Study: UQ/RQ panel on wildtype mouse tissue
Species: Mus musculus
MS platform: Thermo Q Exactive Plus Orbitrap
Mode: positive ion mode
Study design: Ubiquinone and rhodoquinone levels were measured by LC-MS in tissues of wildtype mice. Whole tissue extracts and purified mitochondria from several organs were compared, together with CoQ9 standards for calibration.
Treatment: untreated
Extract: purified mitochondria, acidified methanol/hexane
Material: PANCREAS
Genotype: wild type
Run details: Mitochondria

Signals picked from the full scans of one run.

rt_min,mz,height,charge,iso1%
1.15,719.543,2.0e5,-,-
1.19,815.702,8.9e4,-,-
1.20,815.680,8.7e4,-,-
1.22,614.484,1.1e5,1,36
1.23,748.609,9.5e4,-,-
1.28,790.609,5.8e5,-,-
1.29,748.594,8.7e4,-,-
1.30,790.609,6.0e5,-,-
1.32,769.556,1.5e6,-,-
1.38,815.680,8.9e4,-,-
1.39,716.550,2.1e5,1,39
1.41,790.609,6.1e5,-,-
1.44,672.526,2.8e5,1,40
1.46,768.553,3.0e6,-,-
1.46,720.580,9.3e4,-,-
1.47,790.609,6.3e5,-,-
1.48,862.665,1.5e5,-,-
1.49,739.531,1.1e5,1,73
1.52,790.609,6.1e5,-,-
1.53,818.613,2.3e5,1,50
1.55,815.680,9.0e4,-,-
1.57,790.609,6.4e5,-,-
1.57,774.598,3.5e5,1,45
1.58,748.606,1.0e5,-,-
1.58,812.544,3.3e5,-,-
1.64,730.570,4.5e5,1,49
1.65,732.581,8.6e4,1,33
1.67,790.609,6.1e5,-,-
1.69,815.680,8.5e4,-,-
1.70,686.541,4.2e5,1,39
1.77,642.515,4.8e5,1,33
1.79,839.559,1.9e5,-,-
1.80,874.484,1.4e5,-,-
1.83,791.545,3.8e5,-,-
1.85,815.699,8.8e4,-,-
1.86,791.564,3.6e5,-,-
1.87,743.560,1.9e5,-,-
1.90,790.564,6.7e5,-,-
1.90,839.535,2.2e5,-,-
1.94,815.699,9.4e4,-,-
1.97,816.675,1.1e5,1,43
1.97,815.669,1.2e5,-,-
1.97,812.595,3.5e5,-,-
1.97,834.616,2.4e5,-,-
1.97,615.468,1.5e5,1,47
1.99,777.558,1.3e5,-,-
2.00,815.697,9.5e4,-,-
2.07,839.534,2.2e5,-,-
2.09,791.564,3.5e5,-,-
2.09,812.544,2.8e5,-,-
2.09,815.681,8.9e4,-,-
2.10,790.565,6.6e5,-,-
2.11,815.700,9.0e4,-,-
2.15,815.680,1.1e5,-,-
2.18,749.608,9.6e4,-,-
2.19,734.569,5.6e6,1,45
2.19,603.533,2.4e5,-,-
2.19,767.540,1.2e5,-,-
2.19,644.485,1.2e5,-,-
2.19,744.554,1.8e6,1,46
2.19,790.614,1.4e6,-,-
2.19,800.546,1.6e5,1,51
2.19,796.582,1.6e5,-,-
2.19,759.611,1.5e5,-,-
2.19,803.530,1.2e5,-,-
2.19,760.585,9.0e6,1,47
2.19,832.581,4.8e5,1,54
2.19,834.609,3.8e5,1,46
2.19,826.571,3.3e5,1,49
2.19,776.555,2.4e5,-,-
2.19,856.587,1.3e5,1,57
2.19,923.726,1.3e5,1,41
2.19,603.452,1.2e5,-,-
2.19,878.584,9.2e4,1,50
2.20,810.597,6.9e6,1,50
2.20,782.566,4.4e6,1,48
2.20,784.580,3.1e6,1,42
2.20,756.551,2.7e6,1,43
2.20,786.599,1.5e6,-,-
2.20,808.583,6.4e5,-,-
2.20,746.588,4.4e5,-,-
2.20,758.574,4.1e5,-,-
2.20,798.534,2.4e5,1,46
2.20,720.588,1.6e5,-,-
2.20,816.666,1.6e5,-,-
2.20,747.606,1.9e5,-,-
2.20,813.568,1.4e5,-,-
2.20,839.639,1.3e5,-,-
2.20,804.544,9.1e4,1,49
2.20,667.498,4.5e5,1,45
2.20,802.525,2.3e5,-,-
2.20,812.616,1.1e6,-,-
2.20,787.602,6.4e5,-,-
2.20,814.647,3.8e5,-,-
2.20,809.586,3.4e5,-,-
2.20,922.722,2.3e5,-,-
2.20,772.525,1.1e5,-,-
2.20,902.747,9.7e4,-,-
2.20,742.563,9.5e4,-,-
2.20,850.557,9.5e4,-,-
2.21,860.613,1.2e5,-,-
2.21,766.535,2.4e5,-,-
2.21,838.553,8.2e5,-,-
2.22,737.580,1.3e5,-,-
2.23,818.594,9.0e4,-,-
2.25,604.536,1.1e5,-,-
2.25,815.695,9.3e4,-,-
2.32,790.565,6.9e5,-,-
2.44,791.546,3.7e5,-,-
2.44,812.545,3.0e5,1,48
2.44,815.680,8.5e4,-,-
2.45,839.538,2.5e5,-,-
2.46,860.515,1.3e5,-,-
2.49,838.539,9.0e5,-,-
2.55,815.698,9.1e4,-,-
2.60,902.748,1.1e5,-,-
2.61,814.645,3.9e5,-,-
2.62,815.647,1.6e5,-,-
2.63,833.584,1.3e5,-,-
2.63,927.758,1.2e5,-,-
2.63,815.655,1.6e5,-,-
2.63,839.639,1.3e5,-,-
2.64,756.552,1.3e6,-,-
2.64,783.570,1.0e6,-,-
2.64,620.505,2.8e5,1,23
2.64,798.532,1.3e5,1,52
2.64,812.621,6.6e5,-,-
2.64,802.519,1.6e5,-,-
2.64,826.573,2.0e5,-,-
2.64,922.723,1.2e5,-,-
2.64,813.678,1.4e5,-,-
2.65,782.567,2.3e6,-,-
2.65,784.582,1.6e6,1,45
2.65,619.499,6.9e5,-,-
2.65,757.555,6.3e5,-,-
2.65,816.663,1.8e5,-,-
2.65,827.576,1.1e5,-,-
2.65,828.555,8.5e4,1,52
2.65,800.543,9.0e4,-,-
2.67,815.650,1.7e5,-,-
2.67,790.636,1.5e6,-,-
2.67,780.554,6.2e5,1,50
2.67,900.740,5.6e5,-,-
2.68,838.553,7.7e5,-,-
2.69,860.528,9.3e4,1,39
2.70,813.548,1.3e5,-,-
2.71,815.669,9.8e4,-,-
2.72,839.556,2.1e5,-,-
2.74,791.572,3.2e5,-,-
2.74,812.554,2.5e5,-,-
2.75,815.691,9.0e4,-,-
2.75,838.536,8.7e5,-,-
2.77,791.572,3.1e5,-,-
2.78,860.510,1.1e5,1,43
2.79,839.556,2.1e5,-,-
2.80,860.528,9.6e4,-,-
2.81,818.596,8.5e4,-,-
2.83,758.601,3.1e5,-,-
2.84,838.553,8.0e5,-,-
2.84,765.614,1.4e5,-,-
2.84,875.734,8.5e4,-,-
2.85,878.585,1.0e5,-,-
2.86,872.567,8.5e4,-,-
2.87,749.604,9.8e4,-,-
2.87,790.637,1.5e6,-,-
2.87,816.656,1.7e5,-,-
2.87,791.606,2.6e5,-,-
2.87,839.639,1.3e5,-,-
2.87,857.587,9.2e4,-,-
2.87,648.514,8.9e4,-,-
2.87,810.597,8.4e6,1,49
2.87,671.530,6.7e5,-,-
2.87,630.495,1.5e5,1,45
2.87,874.728,1.2e5,-,-
2.88,782.567,5.1e6,1,47
2.88,784.581,3.7e6,1,44
2.88,756.551,3.1e6,1,44
2.88,832.582,5.2e5,-,-
2.88,834.607,4.0e5,-,-
2.88,922.722,2.9e5,-,-
2.88,798.535,2.7e5,1,48
2.88,800.548,2.0e5,1,46
2.88,803.531,1.6e5,1,71
2.88,861.634,9.2e4,-,-
2.88,796.584,1.9e5,-,-
2.88,926.756,1.8e5,-,-
2.88,856.586,1.6e5,-,-
2.88,948.741,9.6e4,1,59
2.88,808.583,7.3e5,1,49
2.88,742.569,1.1e5,1,45
2.89,758.568,4.5e5,-,-
2.89,826.571,4.0e5,1,52
2.89,802.527,3.3e5,-,-
2.89,672.533,3.1e5,1,26
2.89,813.595,2.3e5,-,-
2.89,860.636,1.4e5,-,-
2.89,772.527,1.2e5,-,-
2.89,850.557,8.7e4,-,-
2.89,833.584,2.6e5,-,-
2.89,923.726,1.8e5,-,-
2.89,860.611,1.3e5,-,-
2.89,740.556,9.2e4,-,-
2.89,797.591,9.0e4,-,-
2.89,835.609,1.8e5,-,-
2.90,829.560,8.8e4,-,-
2.91,815.647,1.6e5,-,-
2.92,758.586,3.0e5,-,-
2.92,749.607,9.7e4,-,-
2.94,860.529,9.6e4,-,-
2.94,790.612,1.1e6,-,-
2.94,812.596,4.1e5,-,-
2.95,835.624,8.9e4,-,-
2.98,813.550,1.4e5,-,-
2.98,834.596,1.2e5,-,-
3.47,860.521,1.2e5,-,-
3.77,790.566,7.2e5,-,-
3.77,813.547,1.5e5,-,-
3.81,791.549,3.9e5,-,-
3.84,838.542,1.1e6,1,24
3.84,812.546,3.2e5,-,-
3.86,840.567,5.9e5,1,48
3.88,836.541,6.8e6,1,52
3.88,818.596,9.7e4,1,54
3.92,834.603,6.5e5,1,55
3.92,826.570,2.0e5,1,46
3.92,802.647,1.4e5,1,58
3.92,856.584,1.0e5,-,-
3.92,795.576,9.7e4,-,-
3.92,675.564,8.9e4,-,-
3.92,824.636,8.5e4,-,-
3.93,788.616,2.7e7,1,49
3.93,760.585,1.5e7,1,47
3.93,762.600,1.2e7,1,44
3.93,734.570,9.2e6,1,45
3.93,810.598,5.6e6,1,51
3.93,782.568,2.9e6,1,49
3.93,786.600,2.4e6,1,46
3.93,784.582,1.9e6,1,40
3.93,900.741,1.8e6,1,58
3.93,756.552,1.5e6,1,46
3.93,806.568,1.3e6,1,52
3.93,812.623,1.3e6,-,-
3.93,814.636,1.0e6,1,48
3.93,746.605,7.9e5,1,44
3.93,780.555,6.9e5,1,46
3.93,774.603,6.8e5,1,48
3.93,808.580,6.0e5,1,43
3.93,720.589,4.0e5,1,44
3.93,832.581,3.4e5,1,56
3.93,839.633,2.7e5,-,-
3.93,718.573,2.4e5,1,49
3.93,796.588,1.8e5,1,43
3.93,922.722,1.8e5,1,55
3.93,788.919,1.8e5,1,57
3.93,828.549,1.8e5,1,55
3.93,952.773,1.3e5,1,60
3.93,732.559,1.3e5,1,40
3.93,731.590,1.3e5,-,-
3.93,804.542,1.3e5,1,44
3.93,864.660,1.1e5,-,-
3.93,760.873,9.4e4,1,54
3.93,798.523,8.9e4,-,-
3.93,773.631,8.5e4,-,-
3.94,926.757,5.7e5,1,56
3.94,816.649,4.9e5,1,46
3.94,874.727,3.5e5,1,62
3.94,772.602,1.8e5,-,-
3.94,788.857,1.4e5,1,50
3.94,884.746,1.1e5,1,56
3.95,813.666,2.2e5,-,-
3.95,794.572,1.9e5,-,-
3.95,776.583,1.6e5,-,-
3.96,758.604,4.9e5,-,-
3.96,906.599,9.6e4,-,-
3.97,752.559,6.1e5,1,47
3.97,839.550,2.0e5,-,-
3.97,702.544,1.9e5,1,53
3.98,770.568,8.8e5,1,46
3.98,728.561,2.0e5,-,-
3.99,759.609,2.5e5,-,-
3.99,778.569,1.2e5,-,-
4.01,729.560,8.9e4,-,-
4.08,634.453,1.3e5,-,-
4.09,628.195,1.9e6,1,59
4.09,678.479,1.4e5,1,41
4.10,812.509,1.5e5,-,-
4.10,809.607,1.1e5,2,52
4.10,813.523,1.0e5,-,-
4.12,644.499,1.1e5,-,-
4.12,658.510,8.8e4,-,-
4.12,600.470,8.7e4,-,-
4.13,648.389,3.1e5,-,-
4.13,722.503,1.3e5,-,-
4.13,716.550,1.2e5,1,45
4.13,676.414,1.0e5,-,-
4.13,688.519,9.7e4,1,56
4.13,858.511,9.0e4,-,-
4.14,672.523,1.7e5,1,44
4.14,610.621,9.6e4,1,41
4.14,906.539,8.8e4,1,53
4.16,628.500,1.6e5,-,-
4.17,708.489,1.5e5,1,51
4.18,620.437,1.5e5,-,-
4.18,934.567,1.4e5,1,68
4.18,642.510,1.3e5,-,-
4.18,722.519,1.1e5,-,-
4.18,631.363,8.9e4,1,40
4.19,648.481,1.0e5,2,75
4.19,700.549,9.1e4,-,-
4.19,707.024,8.7e4,-,-
4.22,856.515,1.1e5,-,-
4.24,702.215,2.3e6,1,67
4.24,632.396,1.3e6,1,41
4.24,615.369,9.4e5,1,42
4.24,660.423,4.9e5,-,-
4.24,608.395,1.4e5,-,-
4.24,677.504,1.2e5,2,70
4.25,706.522,1.2e5,1,43
4.25,822.603,9.2e4,2,77
4.25,736.045,9.0e4,-,-
4.27,603.966,1.2e5,1,21
4.28,962.632,2.1e5,1,65
4.29,603.456,1.8e5,1,37
4.31,656.513,8.8e4,-,-
4.32,632.486,2.4e5,2,68
4.32,710.487,1.9e5,-,-
4.33,719.548,3.3e5,2,86
4.33,748.567,3.2e5,2,80
4.33,690.527,3.2e5,2,76
4.33,619.410,3.0e5,-,-
4.33,682.455,3.0e5,-,-
4.33,661.509,2.8e5,2,80
4.33,615.370,2.5e5,1,39
4.33,647.420,2.1e5,-,-
4.35,695.444,7.7e5,-,-
4.35,712.469,6.7e5,-,-
4.35,740.498,3.3e5,-,-
4.36,696.473,1.6e6,1,48
4.36,717.414,1.2e5,1,46
4.37,679.450,4.1e6,-,-
4.37,776.233,1.6e6,1,77
4.37,724.506,8.7e5,1,50
4.37,681.456,5.1e5,-,-
4.37,777.589,2.8e5,2,84
4.37,806.608,2.1e5,2,88
4.37,752.524,1.9e5,-,-
4.37,642.371,8.9e4,-,-
4.38,835.631,1.5e5,2,93
4.38,865.154,8.5e4,-,-
4.41,864.651,1.2e5,1,72
4.44,710.454,1.9e5,-,-
4.44,711.445,1.2e5,-,-
4.45,647.423,2.9e6,1,44
4.45,726.484,4.4e5,-,-
4.45,623.386,2.3e5,1,41
4.45,754.507,9.4e4,-,-
4.46,649.405,1.6e6,1,42
4.46,694.461,3.9e5,1,52
4.46,722.497,1.5e5,1,62
4.46,671.383,1.4e5,-,-
4.47,685.393,2.5e5,1,39
4.47,666.429,1.9e5,1,41
4.47,642.370,1.1e5,-,-
4.49,680.611,9.3e4,-,-
4.50,850.252,8.5e5,-,-
4.50,851.253,7.5e5,1,85
4.50,639.383,2.2e5,1,41
4.50,794.687,1.0e5,1,39
4.51,738.487,1.8e5,1,51
4.51,721.458,1.5e5,-,-
4.52,613.483,4.2e5,1,51
4.52,712.468,2.7e5,1,53
4.52,740.498,2.1e5,-,-
4.52,766.519,1.3e5,-,-
4.52,695.445,1.2e5,-,-
4.52,629.458,9.8e4,1,39
4.52,893.587,9.4e4,-,-
4.53,634.542,3.6e6,1,44
4.53,639.496,1.4e6,1,45
4.53,684.557,8.0e5,1,54
4.53,617.515,8.0e5,1,42
4.53,608.527,6.6e5,1,44
4.53,689.509,4.0e5,1,51
4.53,658.542,3.8e5,-,-
4.53,655.468,3.5e5,-,-
4.53,835.584,2.2e5,-,-
4.53,888.638,1.9e5,1,62
4.54,788.617,1.9e6,1,47
4.54,760.585,9.1e5,1,51
4.54,762.599,7.8e5,1,44
4.54,734.568,4.7e5,1,44
4.54,830.635,3.4e5,1,56
4.54,744.563,3.1e5,1,43
4.54,900.747,2.6e5,1,59
4.54,786.602,2.0e5,1,55
4.54,674.584,1.9e5,1,56
4.54,810.572,1.7e5,-,-
4.54,782.554,1.7e5,1,50
4.54,662.574,1.4e5,-,-
4.54,615.581,1.3e5,-,-
